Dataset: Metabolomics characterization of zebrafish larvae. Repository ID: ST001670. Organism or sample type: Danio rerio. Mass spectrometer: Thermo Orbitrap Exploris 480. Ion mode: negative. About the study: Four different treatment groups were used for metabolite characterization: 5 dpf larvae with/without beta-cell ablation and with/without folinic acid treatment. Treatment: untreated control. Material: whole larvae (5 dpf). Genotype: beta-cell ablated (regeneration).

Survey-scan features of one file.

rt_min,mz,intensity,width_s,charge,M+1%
2.89,571.289,2.5e5,4,-,-
2.89,591.317,2.5e5,4,-,-
2.89,597.305,2.5e5,3,-,-
2.89,578.346,2.4e5,3,-,-
2.89,632.347,2.4e5,3,-,-
2.89,605.333,2.4e5,5,1,43
2.89,595.288,2.3e5,3,-,-
2.89,540.330,2.3e5,4,-,-
2.89,333.174,2.1e5,3,-,-
2.89,407.218,2.1e5,3,2,45
2.89,563.346,2.0e5,3,-,-
2.89,206.046,2.0e5,3,-,-
2.89,283.636,2.0e5,3,-,-
2.89,171.066,1.9e5,5,-,-
2.89,160.025,1.9e5,3,-,-
2.89,276.628,1.9e5,3,-,-
2.89,261.134,1.9e5,7,-,-
2.89,177.040,1.8e5,3,-,-
2.89,306.055,1.8e5,3,-,-
2.89,397.114,1.8e5,3,-,-
2.89,543.244,1.7e5,3,-,-
2.89,535.315,1.7e5,3,-,-
2.89,522.284,1.6e5,4,-,-
2.89,299.621,1.6e5,3,-,-
2.89,345.165,1.5e5,3,-,-
2.89,554.346,1.5e5,3,-,-
2.89,443.091,1.5e5,3,-,-
2.89,212.039,1.2e5,3,-,-
2.89,741.902,1.2e5,3,-,-
2.89,602.302,1.1e5,4,-,-
2.89,441.213,1.0e5,3,-,-
2.89,786.529,1.0e5,16,1,55
2.89,304.123,9.9e4,4,-,-
2.89,224.093,9.6e4,3,-,-
2.89,526.258,9.3e4,3,-,-
2.89,137.024,9.1e4,9,-,-
2.89,351.146,8.9e4,6,-,-
2.89,362.655,8.8e4,3,-,-
2.89,373.093,8.8e4,3,-,-
2.89,377.218,8.8e4,7,-,-
2.89,389.182,8.7e4,6,-,-
2.89,307.618,8.7e4,5,-,-
2.89,509.300,8.7e4,3,-,-
2.89,177.063,6.6e4,5,-,-
2.89,290.154,6.2e4,3,-,-
2.89,379.999,6.0e4,4,-,-
2.90,611.379,2.5e5,7,1,32
2.90,180.034,1.1e5,3,-,-
2.90,566.346,1.1e5,4,-,-
2.90,158.082,9.4e4,18,-,-
2.90,348.157,8.4e4,3,-,-
2.90,215.014,6.7e4,6,-,-
2.91,744.518,2.9e5,16,-,-
2.91,480.239,2.0e5,6,2,44
2.93,386.146,3.6e5,7,-,-
2.93,95.025,3.5e5,111,-,-
2.93,481.246,2.8e5,7,2,49
2.93,96.970,2.6e5,21,-,-
2.93,467.231,1.1e5,7,-,-
2.93,280.086,1.1e5,16,-,-
2.93,230.071,1.0e5,10,-,-
2.93,848.544,9.3e4,18,-,-
2.93,321.046,9.1e4,10,-,-
2.93,720.897,7.9e4,5,2,84
2.94,170.021,5.4e5,18,-,-
2.94,362.101,3.2e5,9,1,17
2.94,224.056,7.9e4,3,-,-
2.95,134.061,3.4e5,11,1,10
2.95,124.002,1.6e5,39,-,-
2.95,357.110,1.5e5,8,1,27
2.96,343.206,1.9e5,4,-,-
2.96,214.028,1.4e5,12,-,-
2.97,85.004,5.4e5,4,-,-
2.97,861.549,2.6e5,21,-,-
2.97,246.038,1.8e5,12,-,-
2.97,184.036,1.1e5,12,-,-
2.97,200.129,9.2e4,14,-,-
2.97,838.553,7.2e4,43,-,-
2.98,332.045,5.7e5,11,-,-
2.98,172.098,3.0e5,19,-,-
2.98,278.090,2.3e5,18,1,13
2.98,270.008,1.1e5,18,-,-
2.99,144.923,1.1e5,34,-,-
2.99,302.034,8.0e4,12,-,-
3.01,117.056,3.6e5,5,-,-
3.02,181.122,1.2e5,14,-,-
3.02,333.048,7.1e4,13,-,-
3.03,273.128,4.4e5,22,1,15
3.03,224.060,2.4e5,15,-,-
3.03,286.003,2.1e5,22,-,-
3.04,248.096,6.5e4,18,-,-
3.05,141.020,3.5e5,9,-,-
3.05,284.934,1.1e5,25,-,-
3.06,99.009,2.4e5,6,-,-
3.06,862.558,1.8e5,34,-,-
3.06,100.934,1.3e5,34,-,-
3.06,178.041,6.3e4,10,-,-
3.07,85.030,5.1e5,38,-,-
3.07,87.045,3.0e5,16,-,-
3.07,79.030,2.7e5,14,-,-
3.07,277.156,2.7e5,6,1,14
3.07,173.009,7.7e4,17,-,-
3.07,222.983,7.6e4,18,-,-
3.07,371.044,6.7e4,32,-,-
3.09,248.005,1.3e5,36,-,-
3.09,117.929,1.2e5,36,-,-
3.09,201.088,6.1e4,17,-,-
3.10,88.004,3.7e5,19,-,-
3.10,308.062,1.1e5,27,-,-
3.14,99.009,2.5e5,7,-,-
3.14,313.079,1.4e5,19,1,25
3.14,239.060,6.3e4,19,-,-
3.16,165.023,1.1e5,34,-,-
3.16,302.945,7.4e4,30,-,-
3.16,190.050,6.3e4,6,-,-
3.17,172.958,9.5e4,33,-,-
3.17,371.026,7.1e4,32,-,-
3.18,229.029,9.3e4,13,-,-
3.18,173.082,7.1e4,26,-,-
3.19,164.035,1.6e5,27,-,-
3.19,127.001,1.3e5,35,-,-
3.19,274.039,9.1e4,20,-,-
3.19,165.041,7.4e4,19,-,-
3.21,99.009,2.3e5,5,-,-
3.22,284.992,1.0e5,13,-,-
3.22,305.052,9.1e4,26,-,-
3.22,318.940,8.3e4,25,-,-
3.26,280.997,4.1e5,17,1,11
3.26,194.906,1.5e5,29,-,-
3.26,300.011,9.1e4,20,1,29
3.27,162.982,6.9e4,49,-,-
3.28,315.003,1.3e5,16,-,-
3.28,202.091,6.0e4,10,-,-
3.29,96.977,9.9e4,17,-,-
3.29,291.018,7.9e4,34,-,-
3.30,179.038,9.0e4,38,-,-
3.32,331.034,5.2e5,18,-,-
3.32,190.055,2.6e5,48,-,-
3.32,313.024,2.4e5,16,1,11
3.32,863.564,1.6e5,27,-,-
3.32,321.083,8.8e4,16,-,-
3.32,421.081,8.5e4,31,-,-
3.35,103.015,7.9e4,30,-,-
3.36,97.030,2.3e5,12,-,-
3.36,832.607,8.0e4,23,1,51
3.36,297.244,6.5e4,24,-,-
3.37,280.031,2.3e5,32,-,-
3.37,132.046,2.3e5,14,-,-
3.37,228.945,1.2e5,21,-,-
3.37,403.070,7.2e4,32,-,-
3.37,323.019,7.1e4,26,-,-
3.37,436.092,6.1e4,18,-,-
3.38,335.099,9.7e4,25,-,-
3.40,199.025,2.3e5,27,-,-
3.40,348.076,1.3e5,22,1,23
3.40,395.047,8.0e4,13,-,-
3.41,788.545,3.2e5,24,-,-
3.41,311.296,1.6e5,14,1,26
3.41,320.956,1.4e5,14,-,-
3.41,864.569,8.5e4,16,-,-
3.41,202.066,5.9e4,8,-,-
3.42,106.041,2.2e5,32,-,-
3.42,298.042,1.3e5,32,-,-
3.43,99.009,4.7e5,12,-,-
3.43,137.986,7.9e4,27,-,-
3.44,612.330,1.9e5,12,1,47
3.44,352.013,1.6e5,14,-,-
3.44,829.607,1.2e5,26,1,58
3.44,775.549,1.1e5,20,-,-
3.44,268.167,6.8e4,22,-,-
3.45,610.334,1.1e5,14,1,54
3.45,105.038,8.0e4,23,-,-
3.46,79.030,4.6e5,21,-,-
3.46,90.019,2.3e5,5,-,-
3.46,789.548,1.8e5,24,1,24
3.49,626.346,1.1e5,16,-,-
3.50,176.039,6.2e4,25,-,-
3.51,609.331,3.8e5,15,-,-
3.51,153.869,1.4e5,15,-,-
3.51,566.346,1.3e5,13,-,-
3.51,470.130,1.2e5,12,1,27
3.51,398.062,7.1e4,7,-,-
3.51,192.023,7.0e4,15,-,-
3.52,155.866,1.0e5,16,-,-
3.52,103.015,8.8e4,52,-,-
3.53,438.104,1.3e5,11,-,-
3.53,261.138,1.0e5,16,-,-
3.53,216.024,6.3e4,13,-,-
3.54,92.928,4.9e5,4,-,-
3.54,166.018,2.8e5,12,-,-
3.54,129.019,2.6e5,27,-,-
3.54,215.129,2.1e5,41,-,-
3.54,214.028,1.6e5,12,-,-
3.54,580.362,1.0e5,10,1,25
3.54,160.935,1.0e5,41,-,-
3.54,268.023,9.6e4,33,-,-
3.54,256.013,9.0e4,18,-,-
3.54,408.094,6.9e4,10,-,-
3.55,197.032,1.2e5,44,-,-
3.55,564.351,9.2e4,10,-,-
3.55,252.105,7.1e4,12,-,-
3.55,316.167,6.4e4,18,-,-
3.57,88.004,4.4e5,23,-,-
3.57,210.077,9.3e4,7,-,-
3.58,85.004,6.3e5,7,-,-
3.58,273.020,6.0e5,33,-,-
3.58,141.019,4.3e5,55,-,-
3.58,220.986,4.1e5,33,-,-
3.58,256.988,3.3e5,18,-,-
3.58,604.297,2.8e5,12,-,-
3.58,293.055,2.7e5,16,1,14
3.58,254.015,2.6e5,34,-,-
3.58,201.004,2.5e5,40,-,-
3.58,221.030,2.0e5,29,-,-
3.58,117.019,1.6e5,31,-,-
3.58,222.983,1.5e5,31,-,-
3.58,254.093,1.5e5,16,-,-
3.58,241.997,1.2e5,18,-,-
3.58,236.981,1.0e5,33,-,-
3.58,196.029,9.5e4,13,-,-
3.58,315.075,8.7e4,14,-,-
3.58,782.477,6.0e4,20,-,-
3.59,94.925,4.8e5,5,-,-
3.60,108.902,7.3e4,14,-,-
3.60,161.022,6.5e4,89,-,-
3.61,132.900,1.9e5,16,-,-
3.61,137.892,1.6e5,16,-,-
3.61,95.014,7.5e4,36,-,-
3.61,149.046,6.7e4,3,-,-
3.61,371.105,6.5e4,10,-,-
3.62,169.834,1.6e5,15,-,-
3.62,605.302,9.7e4,12,-,-
3.62,171.831,9.4e4,15,-,-
3.62,125.900,8.9e4,20,-,-
3.62,861.504,7.7e4,12,-,-
3.63,177.023,9.8e4,41,-,-
3.63,110.899,6.3e4,11,-,-
3.64,94.925,4.7e5,8,-,-
3.64,85.030,4.1e5,33,1,7
3.64,135.895,4.1e5,16,-,-
3.64,269.007,2.9e5,22,-,-
3.64,218.970,1.8e5,14,-,-
3.64,175.001,1.3e5,36,-,-
3.64,132.954,1.2e5,37,-,-
3.64,144.923,9.6e4,10,-,-
3.64,224.082,9.1e4,8,-,-
3.64,220.971,7.0e4,12,-,-
3.66,79.030,3.9e5,6,-,-
3.66,377.084,1.6e5,12,-,-
3.66,100.934,1.3e5,8,-,-
3.66,860.500,1.2e5,16,-,-
3.66,332.059,1.1e5,19,-,-
3.66,212.065,9.9e4,61,-,-
3.66,174.861,8.5e4,7,-,-
3.66,355.091,6.3e4,14,-,-
3.67,92.928,6.4e5,8,-,-
3.67,185.004,1.9e5,26,-,-
3.67,576.286,1.4e5,16,1,35
3.67,559.316,1.2e5,11,-,-
3.67,134.865,1.1e5,26,-,-
3.67,372.304,9.2e4,18,-,-
3.67,176.859,6.9e4,15,-,-
3.67,274.023,6.8e4,19,-,-
3.67,259.057,6.6e4,13,-,-
3.68,117.027,3.2e5,3,-,-
3.68,584.349,3.0e5,10,-,-
3.68,586.343,9.9e4,7,1,35
3.69,96.922,9.6e4,12,-,-
3.71,436.283,5.2e5,11,1,23
3.71,563.347,2.9e5,20,-,-
3.71,585.353,1.3e5,10,-,-
3.71,823.581,1.0e5,27,-,-
3.71,464.315,7.9e4,10,-,-
3.71,591.378,6.5e4,5,-,-
3.71,289.087,6.1e4,9,-,-
3.77,554.302,4.6e5,16,1,27
3.77,94.925,3.4e5,7,-,-
3.77,241.030,2.3e5,31,-,-
3.77,555.349,8.3e4,12,-,-
3.77,568.362,7.8e4,5,-,-
3.77,286.912,6.0e4,5,-,-
3.78,537.331,5.2e5,16,1,29
3.78,524.278,3.9e5,20,1,34
3.78,544.318,3.6e5,8,1,29
3.78,183.007,3.5e5,26,-,-
3.78,173.004,2.8e5,41,-,-
3.78,822.578,2.2e5,26,-,-
3.78,565.362,1.8e5,9,1,29
3.78,72.943,1.7e5,12,-,-
3.78,70.946,1.7e5,12,-,-
3.78,540.331,1.5e5,15,-,-
3.78,243.028,1.1e5,28,-,-
3.78,612.380,1.1e5,8,1,41
3.78,193.979,9.6e4,13,-,-
3.78,824.578,8.9e4,26,1,45
3.78,582.377,8.7e4,4,-,-
3.78,99.926,8.0e4,5,-,-
3.78,572.349,7.4e4,5,-,-
3.78,87.973,6.6e4,12,-,-
3.79,92.928,5.5e5,8,-,-
3.80,142.973,1.5e5,12,-,-
3.80,140.976,1.5e5,12,-,-
3.81,82.972,1.6e5,16,-,-
3.81,195.976,1.4e5,12,-,-
3.81,277.007,8.6e4,29,-,-
3.81,279.004,6.0e4,29,-,-
3.83,80.975,2.6e5,18,-,-
3.83,94.991,1.1e5,12,-,-
3.84,217.028,1.1e5,22,-,-
3.84,534.305,1.0e5,9,-,-
3.85,358.017,2.9e5,24,1,15
3.85,554.345,2.1e5,12,-,-
3.85,158.939,2.1e5,12,-,-
3.85,257.064,1.4e5,23,-,-
3.85,659.057,9.2e4,14,1,53
3.85,588.260,8.6e4,11,-,-
3.86,221.081,1.4e5,27,-,-
3.87,79.030,3.3e5,12,-,-
3.87,888.516,2.7e5,14,1,54
3.87,528.286,1.4e5,14,1,30
3.87,516.286,8.7e4,9,-,-
3.87,836.009,7.1e4,10,-,-
3.88,124.991,4.6e5,3,-,-
3.88,506.325,3.7e5,9,1,28
3.88,286.003,1.7e5,12,-,-
3.88,210.932,1.4e5,7,-,-
3.88,586.365,9.0e4,10,-,-
3.88,197.973,8.1e4,13,-,-
3.88,862.513,6.8e4,8,-,-
3.88,153.004,6.2e4,16,-,-
3.89,208.935,2.8e5,21,-,-
3.91,163.040,8.2e4,37,-,-
3.91,250.996,7.5e4,10,-,-
3.92,886.515,6.3e5,14,1,53
3.92,478.294,5.3e5,8,1,25
3.92,808.492,4.5e5,20,1,54
3.92,94.925,4.3e5,8,-,-
3.92,260.051,2.1e5,12,1,15
3.92,194.906,1.9e5,22,-,-
3.92,343.072,1.5e5,8,1,34
3.92,167.035,1.0e5,15,-,-
3.92,100.934,1.0e5,5,-,-
3.92,205.035,8.9e4,9,-,-
3.92,177.860,7.9e4,26,-,-
3.92,302.034,6.4e4,7,-,-
3.92,502.271,6.3e4,12,-,-
3.92,498.263,6.2e4,18,-,-
3.93,92.928,5.7e5,5,-,-
3.93,152.002,4.6e5,9,-,-
3.93,378.077,2.8e5,30,1,21
3.93,466.294,1.8e5,7,1,32
3.93,291.018,1.7e5,9,-,-
3.93,132.868,1.7e5,15,-,-
3.93,277.060,1.6e5,26,-,-
3.93,192.067,1.5e5,10,-,-
3.93,516.323,1.2e5,7,1,46
3.93,314.066,1.1e5,8,-,-
3.93,144.923,9.3e4,5,-,-
3.93,208.061,8.9e4,16,-,-
3.93,208.098,6.7e4,8,-,-
3.93,190.039,6.7e4,24,-,-
3.93,195.044,6.0e4,9,-,-
3.94,278.090,5.0e5,30,-,-
3.94,258.054,4.8e5,29,-,-
3.94,233.030,4.5e5,33,-,-
3.94,332.045,4.3e5,9,1,13
3.94,374.222,4.0e5,10,-,-
3.94,223.002,2.4e5,19,-,-
3.94,494.325,2.0e5,7,1,28
3.94,167.837,1.5e5,10,-,-
3.94,115.004,1.4e5,13,-,-
3.94,376.218,1.3e5,12,-,-
3.94,300.039,1.3e5,8,-,-
3.94,232.048,1.3e5,31,-,-
3.94,182.023,1.2e5,13,-,-
3.94,183.056,1.2e5,20,-,-
3.94,461.114,1.2e5,9,1,23
3.94,251.081,1.1e5,9,-,-
3.94,145.014,1.0e5,31,-,-
3.94,329.055,9.9e4,7,-,-
3.94,132.946,8.8e4,7,-,-
3.94,178.859,7.7e4,24,-,-
3.94,476.278,7.5e4,11,-,-
3.94,509.344,6.3e4,12,-,-
3.95,356.099,3.5e5,16,-,-
3.95,441.080,3.1e5,7,1,22
3.95,199.011,2.4e5,12,-,-
3.95,111.020,2.0e5,16,-,-
3.95,116.024,1.7e5,18,-,-
3.95,112.999,1.5e5,9,-,-
3.95,87.020,1.2e5,7,-,-
3.95,210.077,1.1e5,10,-,-
3.95,71.014,9.6e4,14,-,-
3.95,254.045,7.3e4,8,-,-
3.95,241.012,7.1e4,24,-,-
3.95,269.060,6.7e4,7,-,-
3.96,116.929,5.0e5,3,-,-
3.96,130.957,3.2e5,37,-,-
3.96,137.036,2.7e5,10,-,-
3.96,180.067,1.4e5,17,-,-
